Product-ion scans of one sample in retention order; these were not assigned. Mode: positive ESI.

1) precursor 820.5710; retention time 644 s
87.0420 (24)
203.1262 (23)
802.8905 (47)
803.5530 (32)
816.5663 (28)
817.0647 (29)
817.5612 (27)
818.5978 (41)
818.9095 (50)
820.5660 (100)

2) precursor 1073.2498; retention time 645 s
87.0432 (42)
145.0830 (18)
175.1319 (28)
200.1184 (25)
1052.7124 (20)
1053.2244 (19)
1069.6776 (27)
1070.7703 (19)
1071.2960 (20)
1073.2412 (100)

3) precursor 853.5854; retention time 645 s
99.0780 (29)
244.1678 (22)
273.1894 (24)
525.3480 (22)
612.4197 (22)
737.5020 (22)
803.2322 (35)
803.8975 (26)
849.5586 (25)
851.5256 (100)

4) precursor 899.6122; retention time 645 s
337.1047 (15)
525.3585 (12)
559.5196 (15)
583.3870 (14)
583.8895 (11)
685.4387 (11)
815.5692 (13)
896.6733 (15)
897.9780 (26)
899.6242 (100)

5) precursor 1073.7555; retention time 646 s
87.0436 (29)
606.8795 (12)
1003.6961 (10)
1053.2319 (19)
1053.7140 (14)
1069.6986 (12)
1070.7711 (28)
1071.2710 (20)
1071.7693 (15)
1073.7452 (100)

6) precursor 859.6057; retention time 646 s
117.0886 (23)
175.1312 (21)
467.3098 (18)
496.3234 (19)
525.3526 (27)
803.2159 (26)
853.5920 (29)
856.2377 (25)
857.6660 (27)
859.6143 (100)

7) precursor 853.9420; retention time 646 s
117.0897 (30)
345.1923 (24)
371.2569 (22)
447.2926 (30)
554.3684 (24)
737.5103 (30)
803.2123 (24)
805.5383 (25)
850.5706 (46)
851.5347 (100)

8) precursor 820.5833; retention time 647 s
87.0415 (57)
233.1789 (50)
352.3993 (39)
802.8743 (91)
803.2243 (55)
803.5519 (63)
816.5679 (95)
817.5668 (36)
818.2460 (83)
818.5878 (100)

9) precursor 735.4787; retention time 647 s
87.0414 (42)
115.0730 (36)
175.1338 (60)
226.9513 (36)
310.8568 (32)
337.1026 (49)
438.9573 (33)
699.9739 (33)
733.4931 (100)
733.8312 (32)

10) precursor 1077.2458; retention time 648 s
87.0406 (5)
1052.7096 (5)
1054.2386 (5)
1073.2557 (14)
1073.7474 (24)
1074.2537 (19)
1074.7616 (16)
1075.2422 (7)
1075.7285 (100)
1077.2443 (79)

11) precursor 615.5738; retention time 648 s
337.0975 (6)
473.2609 (6)
477.1536 (6)
559.5146 (6)
596.5547 (6)
611.8919 (9)
612.4207 (20)
612.9073 (16)
613.3508 (7)
615.5763 (100)

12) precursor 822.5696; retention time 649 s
117.0921 (12)
802.8869 (23)
803.2215 (27)
803.5591 (24)
804.2314 (12)
819.9063 (25)
820.2371 (49)
820.5639 (52)
820.8900 (30)
822.5657 (100)

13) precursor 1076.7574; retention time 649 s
87.0417 (53)
415.2328 (21)
720.4525 (22)
969.6884 (26)
1052.7303 (73)
1053.7256 (33)
1073.2349 (100)
1073.7644 (88)
1074.2676 (88)
1074.7435 (55)

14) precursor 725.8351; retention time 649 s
87.0421 (6)
117.0895 (5)
344.9040 (4)
685.4368 (21)
686.4409 (10)
723.1641 (8)
723.4996 (15)
723.8407 (14)
724.1821 (12)
725.8324 (100)

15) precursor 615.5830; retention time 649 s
87.0402 (4)
203.1233 (3)
337.1011 (4)
573.3544 (4)
612.3926 (6)
612.4455 (3)
612.9138 (10)
613.3345 (3)
613.6312 (3)
615.5821 (100)

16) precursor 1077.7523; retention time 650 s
87.0418 (11)
1052.7341 (8)
1053.2128 (9)
1073.2666 (11)
1074.2808 (14)
1074.7666 (12)
1075.2826 (15)
1075.7240 (100)
1076.2328 (93)
1077.7469 (51)

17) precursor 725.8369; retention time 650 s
87.0429 (4)
117.0900 (4)
215.1451 (3)
685.4376 (14)
686.4432 (8)
723.1674 (6)
723.4976 (5)
723.8475 (10)
724.1799 (11)
725.8336 (100)

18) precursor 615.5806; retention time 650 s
318.2477 (2)
401.7758 (2)
420.9367 (2)
438.3063 (2)
583.9902 (2)
611.8867 (3)
612.4095 (8)
613.3434 (3)
613.4085 (5)
615.5826 (100)

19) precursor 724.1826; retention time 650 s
87.0413 (37)
117.0906 (36)
186.1263 (19)
331.2210 (17)
487.3238 (19)
685.4393 (100)
686.4374 (44)
721.5057 (20)
722.5159 (18)
724.1868 (45)

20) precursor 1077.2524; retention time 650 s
1048.2179 (5)
1053.2242 (7)
1073.2255 (6)
1073.2731 (12)
1073.7465 (11)
1074.2599 (23)
1074.7823 (13)
1075.2617 (11)
1075.7327 (61)
1077.2566 (100)

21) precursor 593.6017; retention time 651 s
309.3237 (23)
310.3102 (100)
311.3117 (20)
312.2984 (14)
327.3372 (20)
590.3885 (14)
590.7264 (11)
591.3835 (12)
591.6025 (11)
593.6017 (45)

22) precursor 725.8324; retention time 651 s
117.0886 (7)
186.1248 (5)
244.1651 (3)
685.4370 (17)
686.4376 (9)
723.1645 (5)
723.4987 (5)
723.8485 (12)
724.1851 (8)
725.8335 (100)

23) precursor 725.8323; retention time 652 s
117.0893 (4)
233.1733 (3)
325.2169 (3)
685.4347 (13)
686.4372 (5)
723.1625 (3)
723.4991 (4)
723.8468 (11)
724.1874 (9)
725.8315 (100)

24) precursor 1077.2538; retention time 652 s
87.0423 (3)
679.4580 (3)
840.9134 (3)
1073.2422 (6)
1073.7456 (11)
1074.2583 (11)
1074.7535 (13)
1075.2535 (9)
1075.7253 (32)
1077.2478 (100)

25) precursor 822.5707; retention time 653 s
803.2207 (12)
803.5649 (13)
818.5847 (12)
819.2403 (8)
819.8903 (17)
820.2277 (24)
820.5741 (26)
820.9027 (11)
821.0618 (11)
822.5637 (100)

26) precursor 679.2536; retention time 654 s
337.1037 (56)
338.1079 (7)
365.1349 (100)
366.1368 (25)
367.1486 (4)
495.2669 (4)
551.3278 (6)
663.4443 (3)
664.4453 (5)
677.4062 (23)

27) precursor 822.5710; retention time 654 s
175.1330 (7)
438.2921 (6)
505.3260 (6)
525.3539 (7)
803.2124 (9)
819.9079 (13)
820.2468 (9)
820.5704 (21)
820.9258 (18)
822.5686 (100)

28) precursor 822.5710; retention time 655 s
525.3477 (8)
802.8845 (9)
803.2217 (14)
818.9252 (8)
819.8895 (8)
820.2572 (10)
820.5681 (38)
820.9013 (29)
821.0416 (9)
822.5699 (100)

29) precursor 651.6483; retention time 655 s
206.1484 (2)
337.1020 (100)
338.1074 (20)
339.1113 (4)
438.2817 (2)
648.1100 (4)
648.4301 (8)
648.7776 (3)
649.4089 (7)
649.5270 (3)

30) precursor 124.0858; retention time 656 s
84.0430 (1)
124.0851 (100)

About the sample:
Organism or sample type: Homo sapiens
Instrument: maXis
Material: feces
Title: Danone fermentation study
